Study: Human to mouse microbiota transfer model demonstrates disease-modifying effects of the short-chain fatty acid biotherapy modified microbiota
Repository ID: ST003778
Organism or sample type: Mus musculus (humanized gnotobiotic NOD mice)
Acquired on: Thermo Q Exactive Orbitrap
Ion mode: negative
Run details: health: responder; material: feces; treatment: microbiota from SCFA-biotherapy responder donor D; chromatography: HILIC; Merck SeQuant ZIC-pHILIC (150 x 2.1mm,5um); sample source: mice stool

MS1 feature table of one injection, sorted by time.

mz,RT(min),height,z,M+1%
216.1134,11.59,1.9e6,-,-
222.0693,11.59,4.0e5,-,-
171.0410,11.61,2.0e6,-,-
202.0356,11.61,1.5e6,-,-
256.1665,11.61,8.9e5,-,-
193.0715,11.61,8.2e5,-,-
170.0569,11.61,6.9e5,-,-
343.1623,11.62,1.4e6,1,24
249.1090,11.62,4.9e5,-,-
413.1244,11.62,4.2e5,-,-
254.1146,11.62,3.5e5,-,-
146.9733,11.62,3.4e5,-,-
259.1298,11.64,3.2e6,1,12
264.0604,11.64,1.3e6,-,-
160.0978,11.64,3.5e5,-,-
253.0354,11.65,1.9e6,1,17
283.0784,11.65,1.8e6,-,-
346.0803,11.65,1.2e6,-,-
301.0501,11.65,1.1e6,-,-
202.1196,11.65,8.5e5,-,-
198.0883,11.65,8.1e5,-,-
293.1144,11.65,5.3e5,-,-
121.0293,11.65,4.5e5,-,-
286.0416,11.65,3.5e5,-,-
577.3265,11.65,3.5e5,-,-
187.1087,11.67,1.6e6,-,-
176.0563,11.67,1.6e6,-,-
514.3242,11.67,1.5e6,-,-
197.0454,11.67,1.2e6,-,-
243.0813,11.67,9.5e5,-,-
187.5538,11.67,4.7e5,-,-
191.0195,11.67,3.7e5,-,-
740.4926,11.68,4.7e5,-,-
373.1725,11.70,8.9e5,-,-
445.1136,11.70,7.4e5,-,-
275.0889,11.70,6.5e5,-,-
391.1260,11.70,3.7e5,-,-
320.0777,11.70,3.5e5,-,-
129.0192,11.71,1.9e6,-,-
220.0824,11.71,8.5e5,-,-
376.1143,11.71,4.2e5,-,-
147.0298,11.73,3.2e6,-,-
215.0561,11.73,2.9e6,1,11
228.0512,11.73,5.3e5,-,-
263.0230,11.73,4.3e5,-,-
515.3273,11.73,3.9e5,-,-
256.0592,11.74,6.1e5,-,-
247.0460,11.74,5.5e5,-,-
211.0722,11.76,5.7e5,-,-
259.0390,11.77,3.4e5,-,-
267.0721,11.79,3.3e6,1,8
225.0990,11.79,1.8e6,-,-
133.0505,11.79,1.5e6,-,-
172.9913,11.79,8.0e5,-,-
230.1029,11.79,6.3e5,-,-
415.1745,11.79,4.5e5,-,-
416.2139,11.79,4.1e5,-,-
153.0391,11.80,3.2e6,2,16
274.1409,11.80,1.2e6,-,-
247.0817,11.80,5.1e5,-,-
257.1254,11.80,4.1e5,-,-
407.1576,11.80,3.6e5,-,-
173.0079,11.82,1.3e6,-,-
347.1465,11.82,8.4e5,-,-
152.0294,11.82,7.4e5,-,-
213.0004,11.82,5.2e5,-,-
178.0438,11.82,4.7e5,-,-
355.1983,11.82,3.4e5,-,-
345.0974,11.83,5.2e5,-,-
206.0816,11.83,4.3e5,-,-
317.1350,11.83,4.3e5,-,-
345.1298,11.83,3.7e5,-,-
318.0828,11.85,3.3e6,1,15
329.1475,11.85,7.2e5,-,-
165.0555,11.85,6.0e5,-,-
311.0881,11.85,4.2e5,-,-
217.0355,11.85,3.7e5,-,-
273.1090,11.87,1.8e6,-,-
344.0805,11.87,4.4e5,-,-
326.0603,11.88,4.6e5,-,-
121.0505,11.88,4.0e5,-,-
453.1503,11.88,3.4e5,-,-
319.1145,11.90,1.4e6,-,-
289.0563,11.90,4.3e5,-,-
304.0522,11.90,4.2e5,-,-
371.1441,11.91,3.6e5,-,-
229.1081,11.91,3.6e5,-,-
220.0394,11.93,2.3e6,-,-
220.0614,11.93,5.1e5,-,-
330.1307,11.93,4.7e5,-,-
115.0399,11.93,3.8e5,-,-
123.0450,11.93,3.7e5,-,-
292.1060,11.94,3.2e6,1,12
431.0820,11.94,1.2e6,1,24
290.1223,11.94,6.7e5,-,-
279.1346,11.94,3.8e5,-,-
311.1368,11.96,5.1e5,-,-
364.1142,11.96,4.4e5,-,-
511.1769,11.96,4.1e5,-,-
368.0976,11.96,3.6e5,-,-
312.0697,11.97,1.5e6,1,19
300.1199,11.97,1.3e6,-,-
290.0540,11.97,5.5e5,-,-
226.0388,11.97,5.4e5,-,-
181.0805,11.97,4.3e5,-,-
204.0373,11.97,4.0e5,-,-
223.0439,11.97,3.9e5,-,-
252.0489,11.97,3.8e5,-,-
137.0793,11.97,3.5e5,-,-
298.1050,11.99,7.1e5,-,-
374.0703,11.99,6.9e5,-,-
181.0339,11.99,6.2e5,-,-
581.1815,11.99,5.1e5,-,-
137.0497,11.99,4.7e5,-,-
399.0823,11.99,4.3e5,-,-
351.0890,11.99,4.0e5,-,-
424.1354,11.99,3.8e5,-,-
614.1895,11.99,3.6e5,-,-
251.0771,12.00,1.9e6,-,-
234.0378,12.00,7.3e5,-,-
135.0450,12.00,4.1e5,-,-
494.1266,12.00,3.8e5,-,-
317.0811,12.02,1.6e6,-,-
243.0256,12.02,1.4e6,-,-
176.0351,12.02,9.7e5,-,-
250.0388,12.02,7.1e5,-,-
456.1721,12.02,4.4e5,-,-
222.0401,12.03,3.2e6,-,-
363.1083,12.03,5.9e5,-,-
284.0432,12.03,5.4e5,-,-
150.0172,12.03,3.7e5,-,-
209.0663,12.05,2.1e6,-,-
205.0347,12.05,1.1e6,-,-
221.0231,12.05,8.8e5,-,-
308.9966,12.05,6.5e5,-,-
353.1463,12.05,5.7e5,-,-
181.0673,12.05,5.4e5,-,-
370.1353,12.05,4.9e5,-,-
321.0613,12.05,4.2e5,-,-
158.0368,12.05,4.2e5,-,-
208.0607,12.05,3.5e5,-,-
87.0084,12.05,3.5e5,-,-
178.0507,12.06,9.7e5,-,-
185.0567,12.06,6.9e5,-,-
255.0502,12.06,5.0e5,-,-
179.0720,12.06,4.6e5,-,-
425.1666,12.06,4.5e5,-,-
137.0715,12.06,4.5e5,-,-
415.1807,12.06,3.7e5,-,-
244.0203,12.06,3.6e5,-,-
283.0391,12.08,2.3e6,-,-
470.1515,12.08,3.8e5,-,-
238.0716,12.09,7.8e5,-,-
399.1520,12.09,7.4e5,-,-
232.0284,12.09,6.5e5,-,-
225.0494,12.09,4.3e5,-,-
205.0538,12.09,4.2e5,-,-
334.8958,12.09,4.1e5,-,-
381.1385,12.09,3.8e5,-,-
287.0893,12.09,3.6e5,-,-
204.0292,12.11,2.2e6,-,-
249.0614,12.11,1.8e6,-,-
140.0352,12.11,4.7e5,-,-
400.1475,12.11,4.1e5,-,-
174.0850,12.11,4.0e5,-,-
385.0600,12.11,3.7e5,-,-
137.0497,12.11,3.5e5,-,-
186.0766,12.12,1.0e6,-,-
173.0566,12.12,6.5e5,-,-
132.0300,12.12,6.0e5,-,-
179.0392,12.12,5.2e5,-,-
179.0820,12.12,4.6e5,-,-
244.0459,12.14,2.4e6,1,10
243.1236,12.14,1.6e6,1,15
329.1116,12.14,1.1e6,-,-
187.0609,12.14,5.4e5,-,-
160.0401,12.14,4.9e5,-,-
170.5616,12.14,4.2e5,-,-
486.1833,12.14,3.6e5,-,-
121.0581,12.15,3.6e5,-,-
203.0671,12.17,2.6e6,1,9
316.1151,12.17,1.8e6,-,-
258.1820,12.17,4.9e5,-,-
237.0878,12.17,4.2e5,-,-
198.0770,12.17,3.4e5,-,-
119.0348,12.18,1.6e6,-,-
119.0481,12.18,7.5e5,-,-
206.0668,12.18,7.3e5,-,-
277.1164,12.18,4.7e5,-,-
149.0687,12.18,4.3e5,-,-
239.1033,12.20,1.7e6,-,-
128.0716,12.20,1.6e6,-,-
162.0307,12.20,1.5e6,-,-
149.0329,12.20,1.0e6,-,-
308.1011,12.20,9.8e5,-,-
395.1194,12.20,9.3e5,-,-
181.0595,12.20,8.5e5,-,-
244.0937,12.20,6.1e5,-,-
149.0552,12.20,5.6e5,-,-
310.0925,12.20,4.6e5,-,-
